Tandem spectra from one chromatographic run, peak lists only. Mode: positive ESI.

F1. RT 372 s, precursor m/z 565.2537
{"data": [[416.089, 30], [493.229, 48], [519.227, 34], [521.218, 68], [522.227, 71], [537.252, 32], [539.250, 31], [550.222, 100], [551.230, 46], [563.245, 36]]}

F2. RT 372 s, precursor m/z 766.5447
{"data": [[134.058, 70], [149.064, 73], [166.060, 69], [195.121, 80], [241.088, 73], [274.117, 70], [302.997, 77], [375.249, 71], [450.189, 81], [749.489, 100]]}

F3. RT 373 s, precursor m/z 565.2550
{"data": [[338.239, 19], [450.193, 21], [465.240, 21], [478.231, 24], [493.232, 29], [494.237, 24], [522.222, 76], [537.258, 39], [548.235, 20], [550.220, 100]]}

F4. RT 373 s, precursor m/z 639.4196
{"data": [[166.083, 23], [222.112, 20], [299.047, 14], [325.181, 19], [437.282, 16], [476.336, 45], [477.334, 18], [609.058, 14], [636.407, 100], [637.413, 90]]}

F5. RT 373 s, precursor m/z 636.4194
{"data": [[133.089, 27], [166.083, 46], [222.109, 26], [325.179, 23], [437.287, 39], [476.336, 100], [477.340, 41], [553.298, 38], [617.426, 32], [634.452, 58]]}

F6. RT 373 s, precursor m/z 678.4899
{"data": [[121.068, 19], [133.090, 20], [175.095, 13], [214.034, 13], [291.229, 19], [337.241, 25], [366.262, 23], [661.449, 17], [662.445, 14], [678.481, 100]]}

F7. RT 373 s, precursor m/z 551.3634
{"data": [[128.071, 68], [177.121, 93], [216.104, 69], [239.090, 93], [287.141, 100], [358.264, 78], [367.755, 81], [448.248, 70], [466.212, 72], [524.210, 72]]}

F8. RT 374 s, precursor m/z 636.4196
{"data": [[222.107, 26], [257.109, 30], [319.224, 38], [321.237, 26], [438.292, 24], [476.333, 100], [609.348, 23], [617.426, 29], [634.452, 56], [634.767, 27]]}

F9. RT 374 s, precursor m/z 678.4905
{"data": [[121.068, 87], [165.087, 50], [213.112, 47], [291.231, 68], [320.121, 58], [360.215, 50], [361.236, 52], [366.261, 100], [597.330, 53], [661.451, 80]]}

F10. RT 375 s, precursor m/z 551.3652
{"data": [[190.134, 87], [217.115, 64], [258.119, 66], [369.169, 100], [396.977, 59], [425.208, 60], [446.287, 60], [520.643, 59], [532.265, 60], [549.245, 90]]}

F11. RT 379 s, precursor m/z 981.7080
{"data": [[211.064, 77], [229.075, 56], [335.189, 100], [353.200, 43], [359.215, 24], [371.209, 25], [383.173, 19], [507.298, 29], [667.445, 95], [668.445, 39]]}

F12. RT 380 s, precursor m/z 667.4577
{"data": [[181.055, 21], [211.065, 100], [229.076, 64], [247.083, 13], [335.188, 74], [336.192, 20], [353.199, 66], [383.173, 34], [507.306, 16], [525.296, 13]]}

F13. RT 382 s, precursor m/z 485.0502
{"data": [[143.025, 10], [145.043, 10], [395.316, 9], [447.066, 100], [448.070, 19], [449.063, 54], [450.067, 29], [451.061, 19], [483.043, 55], [483.287, 9]]}

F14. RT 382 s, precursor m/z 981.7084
{"data": [[211.063, 100], [229.073, 30], [335.187, 97], [353.197, 43], [359.214, 30], [371.207, 41], [383.174, 31], [507.303, 40], [667.446, 73], [668.451, 41]]}

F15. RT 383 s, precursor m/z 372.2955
{"data": [[105.070, 100], [120.083, 28], [122.095, 74], [229.073, 34], [258.185, 54], [260.194, 28], [274.182, 30], [276.194, 26], [357.180, 30], [370.366, 29]]}

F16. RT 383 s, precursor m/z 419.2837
{"data": [[156.077, 63], [171.068, 56], [199.074, 57], [294.150, 69], [331.264, 56], [339.237, 100], [357.173, 59], [357.277, 57], [385.233, 72], [417.224, 77]]}

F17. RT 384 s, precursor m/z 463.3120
{"data": [[134.098, 60], [206.995, 42], [219.096, 100], [242.971, 23], [244.972, 36], [246.962, 19], [337.160, 17], [377.188, 19], [460.399, 75], [461.401, 83]]}

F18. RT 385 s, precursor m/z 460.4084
{"data": [[134.102, 93], [143.028, 52], [171.060, 68], [181.000, 70], [219.096, 92], [220.094, 78], [315.173, 69], [337.163, 100], [337.237, 66], [441.321, 53]]}

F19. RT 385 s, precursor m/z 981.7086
{"data": [[211.064, 72], [229.077, 51], [335.189, 100], [336.191, 24], [353.200, 46], [359.214, 31], [507.298, 38], [508.301, 16], [667.445, 50], [668.448, 26]]}

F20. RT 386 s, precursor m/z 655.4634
{"data": [[195.099, 3], [207.099, 79], [208.103, 19], [209.107, 3], [337.235, 100], [338.239, 68], [339.241, 11], [341.206, 18], [342.211, 4]]}

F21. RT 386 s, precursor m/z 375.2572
{"data": [[105.071, 64], [191.093, 50], [203.064, 54], [211.067, 53], [234.177, 71], [235.192, 56], [335.187, 100], [341.148, 67], [372.290, 66], [373.286, 85]]}

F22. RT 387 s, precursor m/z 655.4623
{"data": [[207.099, 68], [208.101, 20], [209.104, 6], [319.219, 9], [337.234, 100], [338.239, 60], [339.241, 14], [341.205, 47], [342.206, 12], [359.213, 8]]}

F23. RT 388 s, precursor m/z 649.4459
{"data": [[207.099, 47], [208.103, 6], [335.190, 8], [337.235, 100], [338.236, 13], [353.196, 4]]}

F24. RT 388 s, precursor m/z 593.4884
{"data": [[113.098, 25], [183.138, 34], [209.098, 26], [279.188, 27], [279.232, 69], [297.241, 100], [319.221, 39], [435.338, 33], [573.396, 35], [590.427, 32]]}

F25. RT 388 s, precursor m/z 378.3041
{"data": [[151.096, 70], [166.087, 77], [234.182, 80], [235.191, 97], [250.176, 64], [264.194, 54], [319.226, 57], [338.261, 51], [375.248, 100], [376.252, 82]]}

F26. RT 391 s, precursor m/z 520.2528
{"data": [[385.176, 72], [438.159, 56], [479.244, 64], [481.338, 74], [485.315, 67], [497.314, 56], [507.494, 64], [512.249, 68], [517.366, 100], [518.386, 56]]}

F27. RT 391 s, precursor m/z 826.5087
{"data": [[246.055, 81], [286.226, 100], [309.202, 81], [467.264, 82], [647.187, 90], [695.410, 72], [704.384, 100], [707.423, 79], [735.238, 87], [808.496, 84]]}

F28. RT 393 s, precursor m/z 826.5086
{"data": [[190.118, 79], [245.019, 73], [265.146, 81], [299.133, 75], [345.174, 90], [353.110, 100], [378.241, 78], [510.309, 73], [521.189, 75], [726.189, 84]]}

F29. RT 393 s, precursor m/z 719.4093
{"data": [[113.024, 34], [197.077, 84], [280.133, 34], [287.109, 98], [360.286, 51], [361.294, 38], [491.334, 46], [619.360, 33], [657.391, 100], [658.395, 85]]}

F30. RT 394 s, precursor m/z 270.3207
{"data": [[121.102, 33], [135.116, 24], [139.111, 29], [191.180, 62], [192.178, 29], [209.189, 100], [225.221, 23], [227.199, 47], [251.201, 26], [268.202, 32]]}

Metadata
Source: Cyanobacteria
Acquired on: maXis
Preparation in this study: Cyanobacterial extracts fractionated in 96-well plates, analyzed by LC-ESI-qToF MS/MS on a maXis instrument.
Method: LC-ESI-qToF MS/MS, maXis
Dataset: Cyanobacteria
